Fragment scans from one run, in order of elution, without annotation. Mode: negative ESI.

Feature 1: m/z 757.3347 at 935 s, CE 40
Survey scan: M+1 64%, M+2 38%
msms <- data.frame(mz = c(115.9209, 130.9444, 302.3113, 302.2726, 189.9452, 76.9420, 675.1371, 224.2279, 310.0667, 170.0373),
  intensity = c(100.0, 67.3, 39.4, 28.5, 19.1, 18.7, 18.7, 17.7, 17.2, 17.1))

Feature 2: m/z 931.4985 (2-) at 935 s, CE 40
msms <- data.frame(mz = c(931.5072, 290.0890, 1572.8942, 129.9065, 857.5339, 628.8417, 254.0811, 152.9958, 158.9925, 284.9498),
  intensity = c(100.0, 11.3, 9.8, 7.3, 7.2, 6.4, 6.2, 5.8, 5.8, 5.5))

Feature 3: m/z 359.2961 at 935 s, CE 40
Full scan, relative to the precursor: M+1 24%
msms <- data.frame(mz = c(359.2965, 59.0138, 235.9521),
  intensity = c(100.0, 1.0, 0.7))

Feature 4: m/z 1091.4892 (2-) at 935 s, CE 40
msms <- data.frame(mz = c(1091.4886, 290.0890, 302.2794, 1892.8557, 1893.8629, 638.1051, 783.5028, 418.0720, 304.0421, 231.7664),
  intensity = c(100.0, 49.2, 26.0, 19.0, 18.2, 8.7, 6.0, 5.6, 5.5, 5.0))

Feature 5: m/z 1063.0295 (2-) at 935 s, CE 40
msms <- data.frame(mz = c(290.0881, 917.4807, 917.9751, 1544.8604, 1545.8673, 302.2959, 584.1337, 574.1310, 577.6090, 1127.8875),
  intensity = c(100.0, 86.9, 80.2, 65.2, 41.6, 25.7, 19.5, 18.9, 17.7, 17.7))

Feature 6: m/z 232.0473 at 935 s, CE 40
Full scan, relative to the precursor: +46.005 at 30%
msms <- data.frame(mz = c(232.0475, 59.0140, 142.9253, 143.9250, 107.0686, 94.0486, 150.0182, 219.0223),
  intensity = c(100.0, 49.4, 17.0, 11.4, 9.8, 9.5, 8.4, 8.0))

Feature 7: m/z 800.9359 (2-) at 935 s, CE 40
msms <- data.frame(mz = c(1542.8444, 908.7210, 1385.0781, 253.7999, 281.2484, 417.1221, 943.3706, 224.1899, 269.1400),
  intensity = c(100.0, 57.5, 54.0, 53.2, 49.6, 49.0, 45.2, 44.9, 41.2))

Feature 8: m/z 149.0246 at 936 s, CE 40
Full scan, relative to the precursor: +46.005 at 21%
msms <- data.frame(mz = c(51.0143, 52.9666, 114.1726, 81.4499, 81.2790, 97.5304),
  intensity = c(100.0, 92.1, 88.3, 78.9, 77.3, 75.7))

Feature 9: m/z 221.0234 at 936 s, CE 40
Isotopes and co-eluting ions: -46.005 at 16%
msms <- data.frame(mz = c(221.0237, 89.0024, 101.1389, 146.0453, 58.0423),
  intensity = c(100.0, 9.0, 2.6, 2.3, 2.1))

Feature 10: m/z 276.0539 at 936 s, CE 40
msms <- data.frame(mz = c(131.0144, 130.0176, 276.0561, 232.0465, 145.0304, 144.0333, 132.0158, 265.0527, 193.9393),
  intensity = c(100.0, 81.5, 51.8, 33.6, 30.3, 30.0, 26.3, 26.1, 23.3))

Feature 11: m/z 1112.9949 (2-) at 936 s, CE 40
msms <- data.frame(mz = c(1112.9952, 302.2856, 290.0884, 172.9555, 196.3999, 156.9698),
  intensity = c(100.0, 45.9, 37.5, 15.3, 12.8, 12.4))

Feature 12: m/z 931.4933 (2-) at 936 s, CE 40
msms <- data.frame(mz = c(931.5040, 302.2875, 290.0883, 283.2639, 152.9966, 176.1614, 255.8885, 193.3124, 455.5194),
  intensity = c(100.0, 18.2, 13.1, 7.4, 5.5, 5.4, 5.1, 5.0, 4.5))

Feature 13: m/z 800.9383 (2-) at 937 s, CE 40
msms <- data.frame(mz = c(1542.8441, 279.4292, 181.6113),
  intensity = c(100.0, 44.4, 36.5))

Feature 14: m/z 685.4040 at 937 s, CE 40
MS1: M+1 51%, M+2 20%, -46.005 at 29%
msms <- data.frame(mz = c(381.1598, 625.3834, 363.1492, 365.1281, 441.1270, 423.1156, 210.9562, 459.1368, 302.2793),
  intensity = c(100.0, 47.7, 43.1, 11.0, 7.5, 6.9, 6.6, 5.1, 5.0))

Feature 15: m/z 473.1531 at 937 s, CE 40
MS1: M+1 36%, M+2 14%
msms <- data.frame(mz = c(473.1522, 228.9307, 423.1137, 302.3012, 455.1404, 441.1267, 270.9234, 145.0099, 315.1884, 149.1268),
  intensity = c(100.0, 19.7, 15.6, 11.2, 9.1, 9.1, 8.8, 6.9, 6.0, 6.0))

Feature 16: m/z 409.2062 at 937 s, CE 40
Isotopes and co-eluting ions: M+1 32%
msms <- data.frame(mz = c(116.9290, 409.2064, 99.9261, 115.9207, 302.2833, 152.9967, 78.9593, 95.8655, 279.8156),
  intensity = c(100.0, 99.7, 68.5, 36.0, 33.0, 12.5, 10.8, 8.2, 7.9))

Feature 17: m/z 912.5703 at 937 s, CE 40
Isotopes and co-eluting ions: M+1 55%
msms <- data.frame(mz = c(303.2333, 78.9592, 302.3019, 838.5360, 327.2325, 912.5677, 832.1506, 137.9970, 499.1256, 101.1360),
  intensity = c(100.0, 68.6, 67.7, 61.6, 30.6, 28.1, 27.1, 23.4, 23.4, 21.7))

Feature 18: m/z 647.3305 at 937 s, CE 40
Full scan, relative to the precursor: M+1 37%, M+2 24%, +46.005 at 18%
msms <- data.frame(mz = c(647.3303, 401.8525, 403.1469, 218.0257, 280.1341, 88.9800, 87.9792),
  intensity = c(100.0, 27.1, 23.6, 23.0, 22.1, 21.3, 20.7))

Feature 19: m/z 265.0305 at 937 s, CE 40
msms <- data.frame(mz = c(133.0095, 265.0312, 221.0236, 96.9605, 131.0140, 106.9675, 143.1624),
  intensity = c(100.0, 33.2, 29.2, 26.0, 18.0, 10.6, 9.9))

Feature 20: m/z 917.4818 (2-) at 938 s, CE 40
msms <- data.frame(mz = c(917.4807, 290.0885, 1545.8666, 1544.8619, 154.0517, 126.0564, 142.0517, 302.2728, 1546.8909, 581.1885),
  intensity = c(100.0, 33.1, 14.7, 13.9, 6.5, 6.1, 5.9, 4.7, 4.3, 4.2))

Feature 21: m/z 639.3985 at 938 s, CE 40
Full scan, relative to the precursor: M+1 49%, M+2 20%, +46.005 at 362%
msms <- data.frame(mz = c(395.1754, 639.4003, 363.1492, 224.9715, 379.1454),
  intensity = c(100.0, 33.5, 30.8, 5.1, 4.9))

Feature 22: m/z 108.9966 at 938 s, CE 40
msms <- data.frame(mz = c(76.9703, 108.9965, 94.9809, 90.9860),
  intensity = c(100.0, 30.5, 25.7, 5.8))

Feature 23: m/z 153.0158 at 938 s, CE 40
msms <- data.frame(mz = c(133.0096, 153.0159, 78.9591),
  intensity = c(100.0, 18.1, 5.1))

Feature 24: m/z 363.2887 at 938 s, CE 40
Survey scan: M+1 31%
msms <- data.frame(mz = c(309.2803, 361.2376, 321.1931, 110.0393, 62.0719),
  intensity = c(100.0, 52.5, 33.7, 27.3, 25.2))

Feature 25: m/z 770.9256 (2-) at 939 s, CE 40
msms <- data.frame(mz = c(302.2845, 835.2789, 438.1449, 281.2492, 770.9196, 255.2332, 290.0887, 142.0517, 152.9962, 283.2659),
  intensity = c(100.0, 67.9, 46.3, 44.2, 41.6, 35.2, 35.1, 33.8, 31.2, 26.3))

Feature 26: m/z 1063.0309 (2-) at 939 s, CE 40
msms <- data.frame(mz = c(290.0891, 917.9818, 1544.8807, 917.4832, 1545.8657, 302.2964, 918.4830, 581.1847, 1042.5289, 1546.8643),
  intensity = c(100.0, 77.4, 53.8, 50.8, 45.4, 39.1, 39.1, 13.8, 13.5, 12.8))

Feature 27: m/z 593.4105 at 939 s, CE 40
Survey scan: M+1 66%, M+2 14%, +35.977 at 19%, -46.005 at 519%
msms <- data.frame(mz = c(302.2934, 150.1589, 87.8651),
  intensity = c(100.0, 30.5, 24.5))

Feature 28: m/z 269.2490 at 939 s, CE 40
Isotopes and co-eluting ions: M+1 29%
msms <- data.frame(mz = c(269.2498, 221.2141),
  intensity = c(100.0, 12.2))

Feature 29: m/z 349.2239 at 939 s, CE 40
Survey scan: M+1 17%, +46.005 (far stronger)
msms <- data.frame(mz = c(349.2229, 299.8369, 223.2527, 159.2000, 192.0597, 87.0617),
  intensity = c(100.0, 17.1, 16.9, 15.0, 13.2, 12.8))

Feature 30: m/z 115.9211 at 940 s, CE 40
msms <- data.frame(mz = c(115.9210, 99.9260),
  intensity = c(100.0, 39.6))

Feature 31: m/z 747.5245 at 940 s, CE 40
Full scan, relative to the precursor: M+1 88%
msms <- data.frame(mz = c(281.2499, 283.2669, 78.9592, 255.2347, 152.9969, 419.2561, 302.3144, 302.2739, 687.3520, 503.0854),
  intensity = c(100.0, 66.7, 66.5, 50.1, 45.6, 29.3, 26.8, 26.4, 22.4, 17.8))

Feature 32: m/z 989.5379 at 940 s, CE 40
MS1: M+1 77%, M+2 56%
msms <- data.frame(mz = c(501.0924, 745.3150, 727.3030, 129.9034, 521.4332, 310.9426),
  intensity = c(100.0, 34.8, 22.4, 14.2, 13.7, 12.0))

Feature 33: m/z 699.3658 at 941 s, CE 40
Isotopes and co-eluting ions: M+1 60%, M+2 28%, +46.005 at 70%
msms <- data.frame(mz = c(699.3654, 302.3083, 455.1388, 302.2679, 423.1144, 395.1748, 669.9962, 121.9761, 330.0547, 203.1084),
  intensity = c(100.0, 28.6, 27.4, 25.9, 23.2, 23.2, 15.2, 12.4, 12.4, 10.5))

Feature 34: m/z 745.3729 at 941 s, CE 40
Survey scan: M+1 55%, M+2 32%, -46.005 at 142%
msms <- data.frame(mz = c(685.3455, 302.3018, 501.0905, 78.9592, 441.1258, 423.1136, 281.2491, 433.8574, 514.8217),
  intensity = c(100.0, 82.3, 75.0, 37.1, 35.9, 35.7, 32.1, 27.6, 26.6))

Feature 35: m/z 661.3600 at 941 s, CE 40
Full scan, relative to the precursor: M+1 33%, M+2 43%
msms <- data.frame(mz = c(173.6331, 79.9541, 157.3573, 186.2511, 152.5739, 66.5503, 60.2302),
  intensity = c(100.0, 87.4, 83.1, 77.0, 72.9, 72.0, 66.9))

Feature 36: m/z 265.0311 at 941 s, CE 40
msms <- data.frame(mz = c(133.0095, 265.0303, 131.0144, 96.9605, 221.0235, 208.9659, 221.7655),
  intensity = c(100.0, 28.7, 20.8, 17.5, 16.9, 8.3, 8.2))

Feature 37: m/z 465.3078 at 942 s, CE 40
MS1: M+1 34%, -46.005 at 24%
msms <- data.frame(mz = c(59.0139, 455.6951, 257.8144, 302.2974, 88.0275, 221.0263, 222.8002),
  intensity = c(100.0, 41.5, 38.3, 36.9, 36.6, 35.0, 34.4))

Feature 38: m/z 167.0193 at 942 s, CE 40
msms <- data.frame(mz = c(147.0246, 120.9775, 149.1273, 148.0265, 79.9239),
  intensity = c(100.0, 20.7, 20.7, 19.7, 19.1))

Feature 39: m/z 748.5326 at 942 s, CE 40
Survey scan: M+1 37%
msms <- data.frame(mz = c(78.9594, 152.9963, 283.2657, 302.2756, 748.5245, 329.2457, 551.9650, 394.4514, 102.9667, 209.8342),
  intensity = c(100.0, 99.4, 94.4, 81.5, 54.8, 53.2, 44.7, 41.7, 40.5, 40.4))

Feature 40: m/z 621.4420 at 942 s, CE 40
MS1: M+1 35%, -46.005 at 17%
msms <- data.frame(mz = c(78.9593, 242.5122, 157.7189, 81.8406, 75.4431),
  intensity = c(100.0, 95.2, 84.0, 80.2, 76.3))

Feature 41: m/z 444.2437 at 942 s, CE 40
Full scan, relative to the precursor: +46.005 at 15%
msms <- data.frame(mz = c(444.2425, 256.0840, 105.8573, 202.0070, 101.0454),
  intensity = c(100.0, 22.6, 20.3, 19.8, 17.3))

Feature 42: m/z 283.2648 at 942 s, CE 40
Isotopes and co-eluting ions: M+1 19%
msms <- data.frame(mz = c(283.2649, 70.8154),
  intensity = c(100.0, 1.1))

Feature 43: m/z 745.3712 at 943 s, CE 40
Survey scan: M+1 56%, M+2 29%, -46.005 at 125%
msms <- data.frame(mz = c(685.3477, 501.0913, 255.2332, 422.8523, 460.8114, 332.8932, 423.1171, 156.9274, 78.9594, 243.0023),
  intensity = c(100.0, 66.9, 31.2, 22.5, 22.2, 21.7, 20.7, 20.6, 19.3, 19.3))

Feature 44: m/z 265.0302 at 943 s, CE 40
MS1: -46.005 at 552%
msms <- data.frame(mz = c(133.0096, 221.0237, 265.0309, 96.9603, 133.0194, 131.0135, 212.0023, 221.9423),
  intensity = c(100.0, 36.1, 33.0, 23.4, 13.3, 13.2, 12.2, 10.9))

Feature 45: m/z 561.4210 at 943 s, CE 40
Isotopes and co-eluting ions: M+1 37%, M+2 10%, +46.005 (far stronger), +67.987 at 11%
msms <- data.frame(mz = c(561.4199, 302.2925, 55.1746, 294.3435, 59.8530, 89.5496, 57.5564),
  intensity = c(100.0, 24.4, 13.4, 13.2, 11.4, 11.1, 9.8))

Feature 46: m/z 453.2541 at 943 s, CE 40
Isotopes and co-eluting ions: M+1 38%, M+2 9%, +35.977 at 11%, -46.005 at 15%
msms <- data.frame(mz = c(59.0138, 302.2999, 302.2643, 163.2004, 151.0114),
  intensity = c(100.0, 79.9, 29.8, 25.7, 24.7))

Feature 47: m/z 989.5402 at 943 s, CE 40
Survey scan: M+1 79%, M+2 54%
msms <- data.frame(mz = c(501.0932, 745.3096, 727.3031, 302.3060, 209.1163, 492.8583, 466.4338, 284.3414, 273.0459, 130.1147),
  intensity = c(100.0, 31.3, 29.7, 14.4, 12.2, 11.6, 11.3, 10.4, 9.9, 8.9))

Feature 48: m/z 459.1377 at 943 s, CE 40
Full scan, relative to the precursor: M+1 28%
msms <- data.frame(mz = c(459.1368, 214.9153, 423.1182, 67.9113, 369.1036, 299.2447),
  intensity = c(100.0, 17.7, 16.4, 15.9, 15.6, 13.6))

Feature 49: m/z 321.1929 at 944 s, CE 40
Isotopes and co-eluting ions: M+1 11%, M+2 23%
msms <- data.frame(mz = c(321.1926, 303.1815, 76.9703, 302.2977, 94.9809, 287.1487, 150.9894, 305.1593, 208.9318, 134.9944),
  intensity = c(100.0, 49.1, 43.7, 9.0, 8.6, 8.5, 8.5, 6.6, 6.2, 4.8))

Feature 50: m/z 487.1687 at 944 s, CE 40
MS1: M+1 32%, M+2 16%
msms <- data.frame(mz = c(487.1693, 455.1438, 423.1150, 242.9443, 284.9385, 341.7690, 310.0081, 277.8250),
  intensity = c(100.0, 18.6, 13.3, 12.8, 11.7, 8.7, 8.4, 8.1))

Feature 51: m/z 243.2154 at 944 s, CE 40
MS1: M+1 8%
msms <- data.frame(mz = c(243.2155, 142.9252, 141.9291, 227.1850, 186.8105, 140.9309, 177.8441, 68.9957),
  intensity = c(100.0, 51.9, 31.6, 12.9, 8.8, 8.6, 7.9, 6.6))

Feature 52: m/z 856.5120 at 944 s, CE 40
msms <- data.frame(mz = c(78.9593, 152.9960, 302.2904, 856.5029, 283.2663, 696.2233),
  intensity = c(100.0, 84.5, 78.0, 59.6, 47.3, 26.2))

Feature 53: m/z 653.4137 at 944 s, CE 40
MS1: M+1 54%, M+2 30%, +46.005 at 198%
msms <- data.frame(mz = c(409.1913, 653.4098, 183.8083, 131.0185, 183.8811),
  intensity = c(100.0, 39.4, 26.2, 25.9, 23.0))

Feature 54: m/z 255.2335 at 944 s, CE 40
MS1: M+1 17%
msms <- data.frame(mz = c(255.2336, 116.9288),
  intensity = c(100.0, 0.5))

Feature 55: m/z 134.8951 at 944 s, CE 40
msms <- data.frame(mz = c(134.8950, 99.9262, 120.9775),
  intensity = c(100.0, 5.4, 1.8))

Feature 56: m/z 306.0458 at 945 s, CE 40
msms <- data.frame(mz = c(302.2821, 288.0352, 175.0213, 174.0248, 74.9001, 104.1316),
  intensity = c(100.0, 98.8, 97.5, 85.8, 28.2, 27.4))

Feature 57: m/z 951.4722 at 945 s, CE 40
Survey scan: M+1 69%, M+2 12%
msms <- data.frame(mz = c(951.4612, 78.9589, 302.2757, 283.2631, 152.9959, 613.4981, 672.8199, 374.3634, 335.1795, 83.1061),
  intensity = c(100.0, 62.2, 48.8, 41.9, 23.3, 22.8, 21.0, 18.9, 17.1, 16.3))

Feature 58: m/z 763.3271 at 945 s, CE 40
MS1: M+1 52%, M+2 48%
msms <- data.frame(mz = c(274.8813, 302.2987, 501.0899, 519.1019, 424.2411, 510.7697, 102.9950, 499.9315, 204.0379, 78.9591),
  intensity = c(100.0, 32.3, 28.4, 22.4, 9.9, 9.0, 8.8, 8.4, 8.3, 8.1))

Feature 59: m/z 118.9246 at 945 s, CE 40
msms <- data.frame(mz = c(118.9246, 101.9244, 99.9258),
  intensity = c(100.0, 3.3, 1.7))

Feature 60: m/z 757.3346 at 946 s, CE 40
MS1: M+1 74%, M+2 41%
msms <- data.frame(mz = c(115.9209, 302.3019, 130.9445, 283.2643),
  intensity = c(100.0, 57.0, 33.0, 13.6))

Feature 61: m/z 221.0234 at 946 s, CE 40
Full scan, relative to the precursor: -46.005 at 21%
msms <- data.frame(mz = c(221.0239, 89.0024, 177.0165, 197.9037, 87.0067, 184.0853, 141.8619, 105.0677),
  intensity = c(100.0, 11.2, 2.7, 2.4, 2.4, 2.3, 2.3, 2.1))

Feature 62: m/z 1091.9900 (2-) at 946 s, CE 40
msms <- data.frame(mz = c(1091.9868, 290.0887, 302.3051, 1893.8629, 1892.8492, 638.1011, 1546.8376, 637.0995, 347.0063, 291.0935),
  intensity = c(100.0, 49.7, 19.4, 17.3, 17.0, 11.5, 7.6, 7.2, 6.4, 5.8))

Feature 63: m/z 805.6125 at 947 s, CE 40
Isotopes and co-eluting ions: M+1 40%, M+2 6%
msms <- data.frame(mz = c(78.9593, 644.5021, 731.5704, 256.2368, 255.2342, 96.9695, 125.0017, 726.2153, 59.0141, 386.6813),
  intensity = c(100.0, 33.9, 22.6, 21.4, 21.4, 13.4, 11.1, 9.6, 9.5, 9.1))

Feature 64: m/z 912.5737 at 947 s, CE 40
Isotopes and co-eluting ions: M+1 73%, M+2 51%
msms <- data.frame(mz = c(302.2856, 303.2328, 838.5311, 327.2365, 202.9939, 333.7394, 135.8467, 183.1274, 515.3484),
  intensity = c(100.0, 87.7, 42.6, 32.0, 29.8, 28.6, 27.1, 26.5, 25.2))

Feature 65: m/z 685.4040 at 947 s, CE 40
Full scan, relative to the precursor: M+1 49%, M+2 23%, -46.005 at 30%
msms <- data.frame(mz = c(381.1598, 625.3822, 363.1493, 365.1283, 441.1267, 210.9563),
  intensity = c(100.0, 49.1, 33.8, 8.5, 5.9, 5.4))

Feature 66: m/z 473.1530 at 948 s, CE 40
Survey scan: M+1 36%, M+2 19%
msms <- data.frame(mz = c(473.1518, 228.9298, 423.1177, 302.3045, 441.1267, 270.9236, 218.7438),
  intensity = c(100.0, 16.8, 14.7, 13.0, 11.2, 9.8, 7.2))

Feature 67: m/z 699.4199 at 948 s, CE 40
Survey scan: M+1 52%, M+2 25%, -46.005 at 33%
msms <- data.frame(mz = c(639.3968, 395.1759, 455.1404, 423.1151, 302.2975, 363.1451, 661.5629, 50.0216, 541.7476, 118.0115),
  intensity = c(100.0, 80.3, 75.8, 68.4, 65.5, 47.8, 43.8, 42.9, 42.1, 39.4))

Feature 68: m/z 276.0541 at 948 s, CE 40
msms <- data.frame(mz = c(131.0143, 130.0179, 145.0292, 276.0552, 232.0490, 78.9791, 144.0330, 155.9220),
  intensity = c(100.0, 85.7, 52.0, 51.2, 31.9, 27.3, 26.7, 26.5))

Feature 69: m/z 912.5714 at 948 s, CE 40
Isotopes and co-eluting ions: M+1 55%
msms <- data.frame(mz = c(78.9591, 838.5262, 303.2352, 73.0811, 78.9863),
  intensity = c(100.0, 54.5, 54.2, 34.4, 32.6))

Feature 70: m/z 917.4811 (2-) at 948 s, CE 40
msms <- data.frame(mz = c(917.4808, 290.0890, 1544.8677, 1545.8615, 142.0513, 154.0515, 302.2741, 302.3111, 126.0564, 843.5568),
  intensity = c(100.0, 21.7, 13.4, 10.1, 3.8, 3.7, 3.6, 3.6, 3.3, 3.2))

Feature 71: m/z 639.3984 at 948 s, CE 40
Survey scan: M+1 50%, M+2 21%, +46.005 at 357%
msms <- data.frame(mz = c(395.1754, 363.1494, 639.3974, 379.1432),
  intensity = c(100.0, 35.2, 28.6, 6.2))

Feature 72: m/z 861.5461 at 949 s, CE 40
msms <- data.frame(mz = c(115.9211, 130.9445, 529.9218, 632.5839, 78.9591, 302.2820, 101.8639),
  intensity = c(100.0, 47.5, 12.9, 12.2, 12.0, 11.5, 10.9))

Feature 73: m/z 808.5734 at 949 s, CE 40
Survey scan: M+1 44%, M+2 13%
msms <- data.frame(mz = c(255.2340, 78.9593, 673.4836, 419.2579, 125.0014, 302.3127, 302.2736, 152.9968, 732.5516, 620.4749),
  intensity = c(100.0, 35.9, 21.4, 17.2, 16.3, 9.3, 9.0, 7.7, 6.3, 5.2))

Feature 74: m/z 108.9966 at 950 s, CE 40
msms <- data.frame(mz = c(76.9703, 108.9965, 94.9809),
  intensity = c(100.0, 30.0, 28.0))

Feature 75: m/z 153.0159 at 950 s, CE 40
msms <- data.frame(mz = c(133.0096, 153.0165),
  intensity = c(100.0, 15.1))

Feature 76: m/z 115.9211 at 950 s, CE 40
msms <- data.frame(mz = c(115.9210, 99.9261),
  intensity = c(100.0, 38.3))

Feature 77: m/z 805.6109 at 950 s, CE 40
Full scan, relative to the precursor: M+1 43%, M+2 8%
msms <- data.frame(mz = c(78.9591, 644.5027, 302.2948, 670.5160, 125.0016, 255.2328, 633.8276, 152.9954, 786.8696, 96.9704),
  intensity = c(100.0, 34.5, 27.5, 20.2, 18.4, 17.7, 12.3, 10.8, 10.0, 9.9))

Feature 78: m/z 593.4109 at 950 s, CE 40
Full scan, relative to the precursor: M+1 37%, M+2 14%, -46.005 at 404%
msms <- data.frame(mz = c(302.3043, 143.2008, 61.1039, 64.2376, 97.1006, 82.5050, 83.5684, 54.1999),
  intensity = c(100.0, 31.3, 29.8, 27.6, 26.6, 26.5, 25.5, 25.4))

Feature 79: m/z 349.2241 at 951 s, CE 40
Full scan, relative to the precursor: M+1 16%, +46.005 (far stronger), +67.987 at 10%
msms <- data.frame(mz = c(349.2248, 317.1963, 154.1537, 69.0208, 116.9847),
  intensity = c(100.0, 15.3, 11.1, 9.7, 9.0))

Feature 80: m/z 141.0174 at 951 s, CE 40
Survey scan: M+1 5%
msms <- data.frame(mz = c(59.0139, 120.7309, 78.4900),
  intensity = c(100.0, 20.7, 18.6))

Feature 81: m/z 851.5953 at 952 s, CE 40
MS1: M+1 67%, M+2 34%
msms <- data.frame(mz = c(607.3743, 851.5905, 302.3126, 302.2716, 363.1504, 591.3425, 78.9594, 284.9236, 567.8063),
  intensity = c(100.0, 51.8, 35.7, 31.3, 26.9, 19.5, 18.3, 15.1, 13.3))

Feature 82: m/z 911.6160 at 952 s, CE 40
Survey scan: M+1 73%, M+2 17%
msms <- data.frame(mz = c(705.7473, 848.5494, 411.4358, 311.8384, 352.2963, 476.3638, 178.9283, 693.1195),
  intensity = c(100.0, 89.3, 81.2, 80.6, 79.7, 79.5, 75.5, 74.1))

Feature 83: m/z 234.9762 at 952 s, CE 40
msms <- data.frame(mz = c(59.0140, 207.9528, 148.9389, 234.9762),
  intensity = c(100.0, 4.8, 4.5, 4.2))

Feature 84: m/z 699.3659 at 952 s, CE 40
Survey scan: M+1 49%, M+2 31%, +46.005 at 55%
msms <- data.frame(mz = c(699.3660, 302.2940, 455.1390, 395.1780, 639.3960, 78.9591, 423.1165, 281.2523, 687.0118, 363.1489),
  intensity = c(100.0, 42.0, 25.9, 24.4, 23.4, 14.9, 14.9, 14.1, 13.5, 12.7))

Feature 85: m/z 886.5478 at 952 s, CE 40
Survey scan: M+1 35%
msms <- data.frame(mz = c(812.5024, 78.9593, 727.6086, 583.9872, 73.0808, 211.1654, 196.1068, 341.3639),
  intensity = c(100.0, 98.5, 58.3, 51.7, 47.0, 44.9, 41.4, 41.1))

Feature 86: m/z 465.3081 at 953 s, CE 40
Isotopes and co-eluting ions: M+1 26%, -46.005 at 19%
msms <- data.frame(mz = c(302.2882, 59.0138, 293.9367, 332.3511, 100.9570),
  intensity = c(100.0, 66.7, 31.5, 27.0, 23.4))

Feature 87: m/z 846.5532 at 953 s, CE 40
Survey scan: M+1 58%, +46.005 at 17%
msms <- data.frame(mz = c(255.2332, 281.2498, 144.8666, 92.0643),
  intensity = c(100.0, 63.1, 31.1, 28.0))

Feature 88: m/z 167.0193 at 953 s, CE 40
msms <- data.frame(mz = c(147.0251, 134.9939, 68.9959, 68.0720, 104.8796, 153.0034),
  intensity = c(100.0, 21.8, 16.7, 15.3, 14.1, 13.9))

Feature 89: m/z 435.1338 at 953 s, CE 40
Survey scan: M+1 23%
msms <- data.frame(mz = c(435.1317, 61.9859, 89.1794, 138.6134, 266.4619, 185.0156, 249.6300, 72.7746, 92.1370, 60.4063),
  intensity = c(100.0, 32.8, 31.9, 31.0, 28.8, 27.2, 27.2, 27.2, 25.3, 25.1))

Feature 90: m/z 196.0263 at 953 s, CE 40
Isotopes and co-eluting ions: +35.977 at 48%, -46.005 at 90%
msms <- data.frame(mz = c(132.0133, 176.0203, 133.0095, 177.0162, 65.0014, 178.0170, 93.9810, 118.0911, 130.0176, 81.0105),
  intensity = c(100.0, 70.6, 65.0, 37.3, 32.6, 31.3, 27.8, 23.6, 22.9, 20.9))

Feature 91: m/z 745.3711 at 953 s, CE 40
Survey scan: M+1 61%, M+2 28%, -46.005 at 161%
msms <- data.frame(mz = c(78.9593, 302.2843, 685.3432, 501.0909, 281.2501, 152.9964, 431.2124, 282.2515, 435.0566, 292.3047),
  intensity = c(100.0, 98.6, 93.7, 91.3, 55.8, 47.7, 34.4, 30.1, 27.9, 25.8))

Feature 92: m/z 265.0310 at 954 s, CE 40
msms <- data.frame(mz = c(133.0097, 221.0239, 265.0294, 96.9601, 131.0131, 106.1004, 153.0171, 244.9986),
  intensity = c(100.0, 17.8, 16.8, 16.7, 15.2, 12.5, 11.6, 11.0))

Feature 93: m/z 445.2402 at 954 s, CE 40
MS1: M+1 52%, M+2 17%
msms <- data.frame(mz = c(445.2408, 302.3052, 294.8120, 81.0444, 116.1014),
  intensity = c(100.0, 92.9, 19.8, 18.2, 17.2))

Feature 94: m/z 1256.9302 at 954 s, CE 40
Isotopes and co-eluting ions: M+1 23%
msms <- data.frame(mz = c(184.9846, 350.9699, 302.3148, 302.2739, 118.9935, 669.4128, 1160.0564, 121.9812, 1247.9618, 244.1205),
  intensity = c(100.0, 37.1, 34.9, 32.8, 32.2, 22.5, 22.4, 20.5, 18.2, 17.3))

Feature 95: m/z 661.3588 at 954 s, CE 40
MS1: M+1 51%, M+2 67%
msms <- data.frame(mz = c(458.0435, 225.0805, 84.2903, 56.3071, 51.3535, 106.3442),
  intensity = c(100.0, 96.8, 93.2, 83.4, 81.2, 79.9))

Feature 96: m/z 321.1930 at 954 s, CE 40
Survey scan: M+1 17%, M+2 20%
msms <- data.frame(mz = c(321.1927, 303.1816, 76.9703, 150.9894, 94.9812, 305.1649, 287.1525, 136.9731, 152.9689, 134.9934),
  intensity = c(100.0, 44.4, 42.7, 11.7, 9.1, 6.2, 6.0, 5.3, 4.7, 4.6))

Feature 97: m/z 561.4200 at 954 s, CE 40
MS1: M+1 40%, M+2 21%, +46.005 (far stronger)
msms <- data.frame(mz = c(561.4219, 80.9696, 189.9873, 199.9596, 156.8113, 235.9289),
  intensity = c(100.0, 12.0, 11.0, 10.9, 9.7, 8.8))

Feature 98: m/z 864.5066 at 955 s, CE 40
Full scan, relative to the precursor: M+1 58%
msms <- data.frame(mz = c(115.9210, 130.9447, 302.2923, 78.9596, 207.1623),
  intensity = c(100.0, 52.1, 16.9, 7.6, 4.1))

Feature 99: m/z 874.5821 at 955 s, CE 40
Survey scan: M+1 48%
msms <- data.frame(mz = c(141.0170, 302.3008, 800.5347, 335.1333, 735.5142, 212.8267, 346.0291, 149.1343, 70.9082, 78.9595),
  intensity = c(100.0, 55.3, 30.9, 20.7, 18.6, 17.0, 16.9, 16.5, 15.6, 14.6))

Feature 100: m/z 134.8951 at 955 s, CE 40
msms <- data.frame(mz = c(134.8950, 99.9260, 120.9767, 64.0530),
  intensity = c(100.0, 5.2, 2.1, 0.9))

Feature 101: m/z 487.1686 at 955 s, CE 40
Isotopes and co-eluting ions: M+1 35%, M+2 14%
msms <- data.frame(mz = c(487.1698, 423.1163, 242.9452, 228.9286, 455.1376, 284.9387, 270.2374, 338.0888, 302.2754, 462.8170),
  intensity = c(100.0, 17.1, 13.5, 12.6, 10.8, 10.4, 10.2, 9.5, 8.7, 8.7))

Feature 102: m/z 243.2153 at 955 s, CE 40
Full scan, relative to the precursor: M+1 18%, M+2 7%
msms <- data.frame(mz = c(243.2155, 142.9254, 227.1840, 141.9292, 232.1339, 83.9277),
  intensity = c(100.0, 19.3, 14.0, 11.3, 6.0, 5.6))

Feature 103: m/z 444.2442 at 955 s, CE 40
msms <- data.frame(mz = c(444.2444, 302.2868, 246.7561, 204.0256),
  intensity = c(100.0, 43.7, 16.0, 12.9))

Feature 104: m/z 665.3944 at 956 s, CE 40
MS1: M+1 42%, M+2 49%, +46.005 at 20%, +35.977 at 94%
msms <- data.frame(mz = c(302.3079, 302.2719, 93.7454, 63.3931, 91.6793, 155.5129, 140.6513),
  intensity = c(100.0, 84.6, 51.9, 50.8, 49.3, 47.3, 45.9))

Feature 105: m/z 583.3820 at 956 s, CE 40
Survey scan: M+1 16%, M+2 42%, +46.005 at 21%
msms <- data.frame(mz = c(61.9690, 202.9938, 149.1349, 240.8323, 70.0011, 232.8781, 377.9729, 151.1451),
  intensity = c(100.0, 94.6, 94.1, 84.9, 82.0, 82.0, 80.8, 74.1))

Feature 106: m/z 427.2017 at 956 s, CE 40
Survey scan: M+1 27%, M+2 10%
msms <- data.frame(mz = c(182.9790, 168.9637, 427.1998, 395.1758, 363.1515, 379.1401, 411.1709, 360.8102),
  intensity = c(100.0, 55.3, 27.1, 26.9, 7.5, 5.7, 4.6, 4.4))

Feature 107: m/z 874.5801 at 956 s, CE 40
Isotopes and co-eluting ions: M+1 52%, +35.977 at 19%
msms <- data.frame(mz = c(141.0176, 800.5381, 302.3116, 78.9592, 302.2722, 463.5500, 470.4379, 494.0310, 265.3318, 117.1436),
  intensity = c(100.0, 47.7, 46.1, 40.3, 32.9, 28.6, 26.0, 25.4, 22.8, 21.3))

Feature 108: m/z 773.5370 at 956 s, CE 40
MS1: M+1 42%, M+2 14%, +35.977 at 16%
msms <- data.frame(mz = c(302.2961, 281.2498, 78.9595, 395.0968, 232.1169, 200.8066, 305.8507),
  intensity = c(100.0, 90.3, 34.5, 27.5, 27.3, 26.0, 25.2))

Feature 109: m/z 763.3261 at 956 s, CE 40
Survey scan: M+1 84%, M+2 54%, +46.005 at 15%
msms <- data.frame(mz = c(274.8816, 302.2879, 501.0903, 519.1029, 733.9160, 398.7088, 380.9100, 405.7335, 256.9147),
  intensity = c(100.0, 69.7, 44.6, 36.6, 20.6, 17.0, 16.8, 16.7, 16.6))

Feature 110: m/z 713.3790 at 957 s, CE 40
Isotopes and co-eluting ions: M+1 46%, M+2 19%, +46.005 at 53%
msms <- data.frame(mz = c(713.3818, 174.9414, 138.1466, 294.8427),
  intensity = c(100.0, 45.8, 33.2, 30.5))

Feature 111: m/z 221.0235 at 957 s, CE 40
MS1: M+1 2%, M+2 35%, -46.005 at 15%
msms <- data.frame(mz = c(221.0238, 89.0026, 87.0064, 120.0089),
  intensity = c(100.0, 12.2, 4.0, 2.1))

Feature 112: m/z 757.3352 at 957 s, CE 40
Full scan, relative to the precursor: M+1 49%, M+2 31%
msms <- data.frame(mz = c(115.9211, 130.9442, 204.2445, 72.9702, 202.9157),
  intensity = c(100.0, 37.5, 11.1, 10.2, 10.0))

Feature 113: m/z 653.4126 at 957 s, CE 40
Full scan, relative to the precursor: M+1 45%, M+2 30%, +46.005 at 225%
msms <- data.frame(mz = c(409.1906, 653.4133, 302.3035, 302.2699, 179.8494),
  intensity = c(100.0, 50.3, 44.5, 21.2, 18.9))

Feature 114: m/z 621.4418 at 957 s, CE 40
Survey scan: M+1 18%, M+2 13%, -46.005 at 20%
msms <- data.frame(mz = c(302.2879, 59.0138, 340.8411, 393.1454),
  intensity = c(100.0, 62.8, 43.4, 37.8))

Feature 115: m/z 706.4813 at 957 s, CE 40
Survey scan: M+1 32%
msms <- data.frame(mz = c(78.9594, 255.2333, 125.0011, 302.3127, 302.2734, 111.9572, 210.9366, 343.6923, 74.9124),
  intensity = c(100.0, 69.7, 45.6, 45.4, 36.4, 24.7, 23.4, 23.4, 21.7))

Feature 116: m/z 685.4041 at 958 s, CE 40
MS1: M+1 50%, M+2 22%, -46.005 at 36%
msms <- data.frame(mz = c(381.1600, 625.3823, 363.1502, 365.1286, 302.2849, 210.9565, 441.1257, 609.3506),
  intensity = c(100.0, 53.8, 34.6, 11.1, 10.0, 5.1, 4.6, 4.2))

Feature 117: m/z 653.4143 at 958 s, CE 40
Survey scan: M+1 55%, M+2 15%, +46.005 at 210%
msms <- data.frame(mz = c(409.1922, 302.3091, 653.4142, 122.1110),
  intensity = c(100.0, 98.7, 53.6, 24.8))

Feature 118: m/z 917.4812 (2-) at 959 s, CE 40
msms <- data.frame(mz = c(917.4811, 290.0886, 1544.8770, 1545.8634, 154.0509, 126.0562, 843.5583, 302.2746, 888.6448, 291.0926),
  intensity = c(100.0, 21.8, 13.2, 11.3, 3.9, 3.9, 3.5, 3.3, 2.5, 2.5))

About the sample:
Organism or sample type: Mus musculus
Mass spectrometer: Thermo Q Exactive HF hybrid Orbitrap
Preparation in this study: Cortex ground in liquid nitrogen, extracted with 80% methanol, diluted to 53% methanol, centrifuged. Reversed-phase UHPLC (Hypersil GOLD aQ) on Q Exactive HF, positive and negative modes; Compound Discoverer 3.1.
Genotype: wild type
Strain: FVB129 (wild-type control for FMR1)
Material: anterior cingulate cortex
Sample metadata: chromatography: Reversed phase; Thermo Hypersil GOLD aQ (100 x 2.1mm,1.9um)
Study: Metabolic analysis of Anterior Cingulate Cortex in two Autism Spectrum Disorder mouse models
